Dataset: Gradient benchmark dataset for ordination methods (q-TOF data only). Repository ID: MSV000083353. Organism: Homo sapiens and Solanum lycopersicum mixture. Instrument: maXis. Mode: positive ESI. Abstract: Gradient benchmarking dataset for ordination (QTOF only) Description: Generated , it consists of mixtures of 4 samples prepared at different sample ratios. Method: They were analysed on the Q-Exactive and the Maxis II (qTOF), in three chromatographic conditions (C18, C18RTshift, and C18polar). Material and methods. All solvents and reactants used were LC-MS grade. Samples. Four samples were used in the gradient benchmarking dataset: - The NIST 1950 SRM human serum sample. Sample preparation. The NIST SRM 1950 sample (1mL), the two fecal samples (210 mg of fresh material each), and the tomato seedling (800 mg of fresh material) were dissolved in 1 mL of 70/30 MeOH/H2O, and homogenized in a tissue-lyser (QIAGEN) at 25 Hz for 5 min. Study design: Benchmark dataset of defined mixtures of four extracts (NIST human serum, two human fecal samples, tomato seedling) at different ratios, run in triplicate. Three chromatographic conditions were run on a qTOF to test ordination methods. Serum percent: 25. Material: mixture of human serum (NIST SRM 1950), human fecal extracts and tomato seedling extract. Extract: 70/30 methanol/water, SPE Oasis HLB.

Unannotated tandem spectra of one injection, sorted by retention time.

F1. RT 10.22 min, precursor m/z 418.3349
strong (>30%): 137.058 138.066 177.090
medium (5-30%): 136.047 152.033 163.075 178.093 189.006 191.105 400.333

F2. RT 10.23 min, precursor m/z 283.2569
strong (>30%): 93.069 95.084 97.063 107.084 109.101 121.099 135.116 149.131
medium (5-30%): 105.068 111.077

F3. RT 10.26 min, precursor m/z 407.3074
strong (>30%): 136.038 339.221
medium (5-30%): 93.065 95.082 107.086 108.043 109.099 121.099 154.050 405.299

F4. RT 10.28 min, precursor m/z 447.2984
strong (>30%): 387.289
medium (5-30%): 125.020 131.084 149.098 151.071 165.090 191.105 388.290
weak (<5%): 161.130 167.068

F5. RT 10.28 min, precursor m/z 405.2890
strong (>30%): 136.039 339.217
medium (5-30%): 91.053 95.082 98.978 108.042 109.102 155.009 360.325 403.283

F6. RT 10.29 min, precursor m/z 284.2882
strong (>30%): 88.075 93.069 95.085 97.100 102.089 107.084 109.100 121.098 135.116 149.131

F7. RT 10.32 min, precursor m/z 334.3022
strong (>30%): 95.049 95.082 98.057 107.083 110.105 121.103 154.122 193.197 218.872 278.260

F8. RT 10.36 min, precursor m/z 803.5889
strong (>30%): 405.297 421.291
medium (5-30%): 278.248 361.274 406.300 422.292
weak (<5%): 313.265 407.301 422.260 423.280

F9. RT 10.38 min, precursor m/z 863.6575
strong (>30%): 481.364
medium (5-30%): 405.299 482.367 483.342
weak (<5%): 305.282 378.204 406.301 479.351 481.274 485.363

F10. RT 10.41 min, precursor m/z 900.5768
strong (>30%): 309.255 337.251 355.263 508.303 509.310 864.577
medium (5-30%): 356.270 357.274 492.312 865.582

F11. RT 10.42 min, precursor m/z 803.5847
strong (>30%): 405.297 421.292
medium (5-30%): 406.300 422.295
weak (<5%): 125.021 285.243 361.270 407.304 423.297

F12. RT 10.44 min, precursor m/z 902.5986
strong (>30%): 492.310 493.314
medium (5-30%): 236.092 321.254 339.268 355.261 357.278 508.306
weak (<5%): 201.162 494.317

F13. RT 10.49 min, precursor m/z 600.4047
strong (>30%): 165.091 221.153
medium (5-30%): 181.121 185.132 203.142 222.155 247.166 287.201 340.239 440.293

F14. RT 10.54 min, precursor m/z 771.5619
strong (>30%): 393.295 394.302 401.264
medium (5-30%): 184.073 357.273 358.278 395.295 402.268 403.306 771.564

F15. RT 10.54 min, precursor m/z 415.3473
strong (>30%): 151.074 191.106
medium (5-30%): 152.077 161.132 177.087 192.109 205.124 255.210 273.219
weak (<5%): 165.089

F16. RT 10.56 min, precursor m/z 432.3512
strong (>30%): 151.074 414.348
medium (5-30%): 150.067 152.079 164.086 175.073 191.106 415.352
weak (<5%): 177.091 203.111

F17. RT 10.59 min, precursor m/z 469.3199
strong (>30%): 187.034
medium (5-30%): 139.114 188.039 188.063 305.278 467.348
weak (<5%): 125.056 399.786

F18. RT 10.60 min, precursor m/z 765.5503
strong (>30%): 355.262 357.277
medium (5-30%): 215.178 309.257 337.252 356.265 358.282 373.271 729.545 730.545

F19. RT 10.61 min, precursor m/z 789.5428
strong (>30%): 184.072 407.311 787.547
medium (5-30%): 185.078 395.262 405.294 415.283
weak (<5%): 295.156 397.271 408.330

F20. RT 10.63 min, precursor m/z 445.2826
strong (>30%): 165.092 385.273
medium (5-30%): 119.084 166.088 173.132 219.178 341.238

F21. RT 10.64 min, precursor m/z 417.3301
strong (>30%): 151.074 273.219
medium (5-30%): 123.079 137.058 152.077 161.130 177.089 191.106 205.122 255.212

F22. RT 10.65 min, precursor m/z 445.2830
strong (>30%): 165.091 385.272
medium (5-30%): 93.067 105.068 133.099 161.130 165.064 205.122 303.266 386.274

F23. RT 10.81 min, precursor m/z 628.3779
strong (>30%): 182.048 194.046 250.111
medium (5-30%): 113.058 183.056 196.065 209.083 251.115 560.342 625.035

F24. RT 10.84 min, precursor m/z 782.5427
strong (>30%): 184.072
medium (5-30%): 464.279 465.286 524.503 525.508
weak (<5%): 146.979 185.076 201.159 339.274 524.457

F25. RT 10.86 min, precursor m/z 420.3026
strong (>30%): 136.039
medium (5-30%): 107.085 108.044 109.097 111.118 137.044 154.050 267.268 376.326 402.303

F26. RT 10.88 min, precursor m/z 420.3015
strong (>30%): 136.038
medium (5-30%): 108.043 137.041 154.049 376.318 402.296
weak (<5%): 110.060 164.034 206.077 403.302

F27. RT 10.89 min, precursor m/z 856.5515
strong (>30%): 337.273 338.276 696.499
medium (5-30%): 262.251 280.261 360.231 404.309 422.326 678.479 697.499

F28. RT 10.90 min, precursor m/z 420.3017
strong (>30%): 136.038
medium (5-30%): 108.043 110.058 137.041 154.049 402.299
weak (<5%): 109.100 138.054 376.321 403.302

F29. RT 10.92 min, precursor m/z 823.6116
strong (>30%): 423.308 424.311
medium (5-30%): 420.310 421.314
weak (<5%): 300.267 301.263 363.288 381.303 401.343 425.321

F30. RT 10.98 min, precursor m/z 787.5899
strong (>30%): 184.073 405.297
medium (5-30%): 406.301
weak (<5%): 185.075 313.271 407.303

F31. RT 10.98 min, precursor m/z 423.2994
strong (>30%): 136.038
medium (5-30%): 95.082 109.047 110.061 137.043 154.047 192.065 403.299 420.308 421.313

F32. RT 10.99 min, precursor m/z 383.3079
strong (>30%): 95.047 113.058 305.283
medium (5-30%): 91.051 119.084 133.098 306.287 323.291
weak (<5%): 107.084 114.043

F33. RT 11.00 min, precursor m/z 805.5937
strong (>30%): 405.297 406.297 423.306
medium (5-30%): 180.100 184.072 301.154 424.311 487.268 504.273 584.261

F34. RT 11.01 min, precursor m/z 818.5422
strong (>30%): 299.257 422.325
medium (5-30%): 184.076 262.254 280.261 300.260 360.231 404.323 423.308 658.480

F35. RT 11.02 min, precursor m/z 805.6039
strong (>30%): 405.298 423.307
medium (5-30%): 180.101 184.074 301.155 395.289 406.303 424.311 486.259 504.279

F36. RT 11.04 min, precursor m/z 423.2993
strong (>30%): 119.083 136.037 183.026 363.288
medium (5-30%): 138.058 140.002 147.119 243.205 349.158 421.308

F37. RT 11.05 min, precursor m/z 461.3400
strong (>30%): 144.080 224.094 225.101 459.340
medium (5-30%): 223.083 237.102 238.101 255.112 384.327 431.340

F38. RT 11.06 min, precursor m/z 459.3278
strong (>30%): 224.093
medium (5-30%): 144.082 223.089 225.100 237.103 431.346
weak (<5%): 226.103 263.108 361.228 389.259

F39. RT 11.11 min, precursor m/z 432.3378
strong (>30%): 120.080
medium (5-30%): 103.053 121.087 166.086 197.007
weak (<5%): 121.069 131.045 151.072 384.328 430.294

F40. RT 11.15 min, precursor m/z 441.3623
strong (>30%): 95.084 135.078 135.116 149.095 175.148 189.161 233.192 235.166 287.238
medium (5-30%): 149.134

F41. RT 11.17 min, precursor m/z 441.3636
strong (>30%): 123.116 135.078 135.116 137.132 149.096 177.162 189.161 233.188 235.168 287.236

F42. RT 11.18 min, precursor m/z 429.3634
strong (>30%): 165.089
medium (5-30%): 151.074 165.055 166.098 179.103 191.106 205.123 206.124
weak (<5%): 164.082 189.087

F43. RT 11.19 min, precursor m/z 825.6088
strong (>30%): 397.310
medium (5-30%): 184.069 253.196 357.278 397.253 398.312
weak (<5%): 241.190 395.290 399.306 771.602

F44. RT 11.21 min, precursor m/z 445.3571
strong (>30%): 165.090 428.362
medium (5-30%): 163.111 164.082 166.093 177.091 191.104 203.105 205.122 429.363

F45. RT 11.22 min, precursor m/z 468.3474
strong (>30%): 186.065 468.352
medium (5-30%): 179.036 227.108 305.273

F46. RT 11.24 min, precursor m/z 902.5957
strong (>30%): 492.310 493.313
medium (5-30%): 339.268 357.278 494.317 510.321
weak (<5%): 321.259 340.272 848.580 866.594

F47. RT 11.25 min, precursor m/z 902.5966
strong (>30%): 492.311 493.314
medium (5-30%): 339.268 357.278 494.317
weak (<5%): 321.258 340.272 510.321 848.583 866.594

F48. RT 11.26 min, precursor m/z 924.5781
strong (>30%): 532.298 922.002
medium (5-30%): 333.216 468.360 474.306 492.314 533.310 906.562 922.569 923.017

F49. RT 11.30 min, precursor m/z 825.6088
strong (>30%): 397.310 398.311
medium (5-30%): 357.277
weak (<5%): 213.162 287.196 358.286 379.301 399.328 415.326 753.574

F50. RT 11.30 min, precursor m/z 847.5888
strong (>30%): 195.093 233.142 398.303 417.345 455.314 456.329 463.296

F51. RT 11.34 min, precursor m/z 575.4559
strong (>30%): 135.118 147.116 151.110 161.133 263.238 277.213 295.228
medium (5-30%): 95.083 109.101 133.101

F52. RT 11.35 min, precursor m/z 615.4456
strong (>30%): 335.220
medium (5-30%): 181.051 317.210 336.220 337.224 406.342 613.388 613.440

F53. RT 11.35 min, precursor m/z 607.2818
strong (>30%): 547.267 548.268
medium (5-30%): 107.080 165.093 179.096 460.261 461.241 462.234 505.235 549.270

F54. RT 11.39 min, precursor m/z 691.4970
strong (>30%): 353.230 409.252
medium (5-30%): 135.116 253.101 269.140 354.231 355.258 410.264 522.518 689.494

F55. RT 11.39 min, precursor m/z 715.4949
strong (>30%): 435.271
medium (5-30%): 333.246 334.242 367.320 368.321 375.253 417.262 436.273 437.285 713.537

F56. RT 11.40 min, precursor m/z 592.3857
strong (>30%): 151.074 416.364
medium (5-30%): 104.108 123.040 150.064 152.080 191.104 311.223 417.371 418.369

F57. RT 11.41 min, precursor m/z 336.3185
strong (>30%): 98.059 126.091 140.108 154.121 168.137 182.149 196.168 210.180 224.192 280.258

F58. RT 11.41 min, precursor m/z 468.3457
strong (>30%): 186.063 285.188 305.283
medium (5-30%): 142.014 160.074 187.069 189.158 286.189 303.187 331.181

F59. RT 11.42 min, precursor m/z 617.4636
strong (>30%): 540.008 615.462 617.470
medium (5-30%): 335.217 337.240 393.970 455.986 475.994 477.991 558.021

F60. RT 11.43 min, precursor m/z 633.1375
strong (>30%): 223.064 225.056 285.009 299.063 301.057 355.072 356.070 357.068 358.067 361.023

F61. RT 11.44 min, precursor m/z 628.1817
strong (>30%): 223.063 225.042 285.010 299.062 355.069 356.071 359.028
medium (5-30%): 300.061 357.068 371.100

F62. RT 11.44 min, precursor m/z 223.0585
strong (>30%): 169.033 191.002 207.033 209.013
medium (5-30%): 132.958 171.013 193.001 208.034 210.012 214.990

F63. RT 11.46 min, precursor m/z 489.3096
strong (>30%): 429.294 489.316
medium (5-30%): 135.117 147.115 165.162 175.145 430.304
weak (<5%): 95.083 161.134 353.177

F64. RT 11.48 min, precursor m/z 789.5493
strong (>30%): 184.072 397.270
medium (5-30%): 185.078 357.278 358.284 398.278 415.281 416.287
weak (<5%): 359.287 489.315

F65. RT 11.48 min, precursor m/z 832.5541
strong (>30%): 313.273
medium (5-30%): 262.252 280.262 314.278 360.231 404.314 422.326 654.486 672.494 673.500

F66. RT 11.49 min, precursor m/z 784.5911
strong (>30%): 184.073 357.277
medium (5-30%): 185.077 339.267 358.280
weak (<5%): 175.143 221.151 359.292

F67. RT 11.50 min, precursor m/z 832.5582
strong (>30%): 313.273 422.329
medium (5-30%): 262.256 280.265 314.277 360.229 654.486 655.478 672.495 673.506

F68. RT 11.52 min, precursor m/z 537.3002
strong (>30%): 144.078 256.263 282.277 311.291
medium (5-30%): 137.054 179.109 283.269 307.149

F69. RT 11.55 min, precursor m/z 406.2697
strong (>30%): 126.037
medium (5-30%): 99.026 107.088 127.044 144.046 174.990 175.144 181.053 185.016 406.275

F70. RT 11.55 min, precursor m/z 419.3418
strong (>30%): 137.060 177.090
medium (5-30%): 108.078 123.040 138.064 149.056 150.065 163.073 191.105 192.107

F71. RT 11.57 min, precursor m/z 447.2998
strong (>30%): 165.089
medium (5-30%): 149.095 161.129 164.081 166.093 167.067 189.128 205.122 311.092 428.368

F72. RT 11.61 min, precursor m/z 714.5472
strong (>30%): 201.163 339.266 414.300
medium (5-30%): 158.082 215.177 229.190 321.256 357.282 414.252 415.305

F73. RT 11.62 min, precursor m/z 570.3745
strong (>30%): 182.049 196.064 250.111 502.323
medium (5-30%): 194.049 313.327 503.324 514.321 515.323 570.382

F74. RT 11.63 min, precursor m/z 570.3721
strong (>30%): 182.048 196.065 250.110 502.316
medium (5-30%): 183.053 194.049 251.112 503.322 514.322 515.327

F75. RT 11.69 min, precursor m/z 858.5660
strong (>30%): 262.254 339.288 422.328 698.510
medium (5-30%): 280.265 340.288 360.228 423.331 680.501 699.521

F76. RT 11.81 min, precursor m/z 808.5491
strong (>30%): 184.073 313.272
medium (5-30%): 238.252 256.261 314.275 336.226 398.325 648.491
weak (<5%): 630.478 649.496

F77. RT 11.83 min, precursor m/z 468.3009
strong (>30%): 450.298
medium (5-30%): 160.075 228.064 230.082 246.071 247.074 422.305 448.279 451.302 452.311

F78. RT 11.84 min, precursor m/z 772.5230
strong (>30%): 362.305
medium (5-30%): 142.083 184.072 313.276 363.308 380.313
weak (<5%): 320.298 364.314 378.301 460.288

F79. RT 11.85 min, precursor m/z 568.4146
strong (>30%): 119.085 145.100 157.100 159.117 171.116 183.116 185.132 197.131 209.131 211.147

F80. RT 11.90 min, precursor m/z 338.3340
strong (>30%): 95.084 97.063 97.100 100.073 107.084 109.099 114.090 121.100 135.116 149.132

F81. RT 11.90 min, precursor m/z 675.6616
strong (>30%): 321.316 338.341
medium (5-30%): 135.115 184.073 184.169 198.184 212.200 303.304 322.317 339.344

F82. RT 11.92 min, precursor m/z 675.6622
strong (>30%): 321.314 338.341
medium (5-30%): 111.116 114.089 135.115 149.131 163.147 303.305 322.317 339.344

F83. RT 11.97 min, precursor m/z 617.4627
strong (>30%): 335.219 477.989 540.006 558.014
medium (5-30%): 195.096 317.193 339.252 393.969 455.995 615.455

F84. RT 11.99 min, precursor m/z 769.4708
strong (>30%): 362.304 491.259 519.294
medium (5-30%): 135.113 184.070 313.272 363.306 492.263 493.250 520.302

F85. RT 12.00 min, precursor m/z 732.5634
strong (>30%): 339.267 414.298 415.303
medium (5-30%): 184.071 215.180 229.161 278.175 306.200 321.255 340.271

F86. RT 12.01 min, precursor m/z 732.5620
strong (>30%): 339.269 414.300 415.302
medium (5-30%): 158.081 184.073 215.179 229.158 252.161 321.257 340.272

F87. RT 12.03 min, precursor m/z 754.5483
strong (>30%): 184.073 754.558
medium (5-30%): 121.100 454.297 679.521 751.540
weak (<5%): 181.082 475.275 736.548 751.483

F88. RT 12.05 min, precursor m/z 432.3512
strong (>30%): 191.106
medium (5-30%): 151.077 152.082 164.082 165.090 189.090 192.109
weak (<5%): 135.080 163.110 177.091

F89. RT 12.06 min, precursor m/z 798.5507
strong (>30%): 184.071 362.304 363.309 538.519
medium (5-30%): 337.270 339.288 364.320 380.323 460.262 539.517

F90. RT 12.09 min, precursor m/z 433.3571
strong (>30%): 151.075 191.105
medium (5-30%): 135.078 152.081 164.082 165.088 177.091 189.091 192.109 205.121

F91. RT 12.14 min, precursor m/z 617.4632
strong (>30%): 335.219 339.246 477.989 540.002
medium (5-30%): 337.238 393.971 413.978 415.978 455.983 558.016

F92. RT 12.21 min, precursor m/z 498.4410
strong (>30%): 208.205
medium (5-30%): 196.204 209.208 226.213
weak (<5%): 95.086 210.210

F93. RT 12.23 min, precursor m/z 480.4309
strong (>30%): 196.206 208.205
medium (5-30%): 96.081 209.211 226.217
weak (<5%): 197.212 227.223 277.140 406.240 407.137

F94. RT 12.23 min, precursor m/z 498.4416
strong (>30%): 196.206 208.206
medium (5-30%): 197.207 209.209 226.215

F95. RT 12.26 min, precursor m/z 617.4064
strong (>30%): 163.036 195.099 257.157 258.156 335.222 339.249 477.991 540.013 558.022 615.460

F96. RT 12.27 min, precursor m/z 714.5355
strong (>30%): 262.253
medium (5-30%): 250.256 263.259 280.263 435.276 516.475 517.478
weak (<5%): 245.224 518.490 534.490

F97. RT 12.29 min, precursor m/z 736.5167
strong (>30%): 184.073 264.269 282.284 284.818 300.290 320.250 554.517 555.514 572.519
medium (5-30%): 482.286

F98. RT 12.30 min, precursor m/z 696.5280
strong (>30%): 262.254
medium (5-30%): 245.231 250.252 263.258 516.473 517.479 518.489 522.527 524.498 552.531

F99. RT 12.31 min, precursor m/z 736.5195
strong (>30%): 184.073 282.278 318.058 320.247 342.279 464.289 482.308 554.515 555.512 705.370

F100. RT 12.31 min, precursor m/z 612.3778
strong (>30%): 182.049 250.110 544.333 556.333
medium (5-30%): 107.085 183.050 194.051 196.063 545.339 557.338
